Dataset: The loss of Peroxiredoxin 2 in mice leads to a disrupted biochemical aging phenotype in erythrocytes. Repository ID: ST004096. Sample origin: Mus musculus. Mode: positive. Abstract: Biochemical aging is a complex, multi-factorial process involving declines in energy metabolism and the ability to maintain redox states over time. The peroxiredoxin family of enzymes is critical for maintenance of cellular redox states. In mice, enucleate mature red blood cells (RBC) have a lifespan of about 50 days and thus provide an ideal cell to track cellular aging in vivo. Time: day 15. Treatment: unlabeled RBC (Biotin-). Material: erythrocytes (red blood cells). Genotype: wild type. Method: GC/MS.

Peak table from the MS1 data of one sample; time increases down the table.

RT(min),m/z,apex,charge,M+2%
5.03,86.3,7.4e4,-,-
5.03,206.2,7.3e4,-,-
5.04,356.2,1.2e5,-,-
5.04,355.1,2.4e5,-,-
5.04,266.5,1.7e5,-,-
5.04,357.3,9.2e4,-,-
5.04,149.1,7.9e4,-,-
5.05,281.1,1.9e5,1,28
5.05,89.1,1.0e5,-,-
5.05,190.1,6.5e4,-,-
5.05,146.1,9.2e4,-,-
5.05,144.2,6.7e4,-,-
5.06,96.0,8.3e4,-,-
5.07,96.6,8.3e4,-,-
5.07,68.6,6.7e4,-,-
5.08,97.1,1.0e5,-,-
5.08,157.4,1.9e5,-,-
5.09,186.2,2.2e5,-,-
5.09,59.1,1.8e5,-,-
5.09,221.3,6.5e4,-,-
5.09,99.2,6.4e4,-,-
5.09,57.2,6.2e4,-,-
5.09,354.6,9.3e4,-,-
5.10,55.2,8.5e4,-,-
5.10,187.2,6.7e4,-,-
5.10,130.2,7.6e4,-,-
5.10,58.1,1.7e5,-,-
5.10,85.1,1.2e5,-,-
5.10,133.1,9.9e4,-,-
5.10,145.7,6.8e4,-,-
5.11,189.1,6.3e4,-,-
5.11,231.1,1.2e5,1,-
5.11,216.3,1.0e5,-,-
5.11,70.9,7.2e4,-,-
5.12,120.0,8.1e4,-,-
5.12,66.1,8.8e4,-,-
5.12,269.0,6.4e4,-,-
5.13,355.1,1.4e5,-,-
5.13,192.2,2.1e5,-,-
5.13,267.0,1.3e5,-,-
5.13,206.5,1.1e5,-,-
5.13,204.2,1.0e5,-,-
5.13,75.9,6.6e4,-,-
5.14,149.1,7.9e4,-,-
5.14,206.2,7.3e4,-,-
5.14,189.4,6.9e4,-,-
5.14,145.8,6.2e4,-,-
5.17,66.1,9.6e4,-,-
5.17,209.1,1.6e5,-,-
5.17,120.1,6.9e4,-,-
5.17,56.1,1.7e5,-,-
5.17,210.2,1.7e5,-,-
5.17,195.2,1.7e5,1,-
5.17,70.1,1.2e5,-,-
5.17,57.1,8.0e4,-,-
5.17,194.2,7.0e4,-,-
5.18,55.1,6.1e4,-,-
5.18,145.4,6.5e4,-,-
5.19,148.1,1.4e5,-,-
5.19,96.2,6.3e4,-,-
5.21,115.1,1.4e5,-,-
5.22,71.2,6.7e4,-,-
5.22,192.2,2.3e5,-,-
5.22,242.0,1.9e5,1,10
5.22,100.1,1.4e5,-,-
5.22,145.7,7.7e4,-,-
5.23,193.2,7.7e4,-,-
5.24,267.1,6.9e4,-,-
5.25,149.1,1.1e5,-,-
5.25,117.0,1.0e5,-,-
5.25,88.2,7.4e4,-,-
5.25,86.1,6.9e4,-,-
5.26,116.1,6.2e4,-,-
5.26,129.8,6.1e4,-,-
5.26,206.5,1.5e5,-,-
5.27,280.8,8.0e4,-,-
5.28,150.8,6.6e4,-,-
5.28,205.1,6.3e4,-,-
5.29,178.9,9.2e4,-,-
5.29,96.1,6.7e4,-,-
5.29,86.1,8.2e4,-,-
5.29,151.2,7.9e4,-,-
5.29,71.3,6.1e4,-,-
5.29,170.1,6.9e4,-,-
5.30,193.0,6.2e4,-,-
5.30,83.3,7.2e4,-,-
5.30,82.2,7.0e4,-,-
5.31,69.0,2.3e5,-,-
5.31,196.2,1.6e5,-,-
5.31,191.2,9.9e4,-,-
5.31,85.1,6.4e4,-,-
5.31,198.3,1.0e5,-,-
5.31,68.2,6.7e4,-,-
5.31,99.8,9.7e4,-,-
5.32,119.1,9.0e4,-,-
5.32,115.2,6.1e4,-,-
5.32,72.2,2.9e5,-,-
5.32,78.1,2.1e5,-,-
5.32,188.2,1.9e5,-,-
5.32,76.1,1.6e5,-,-
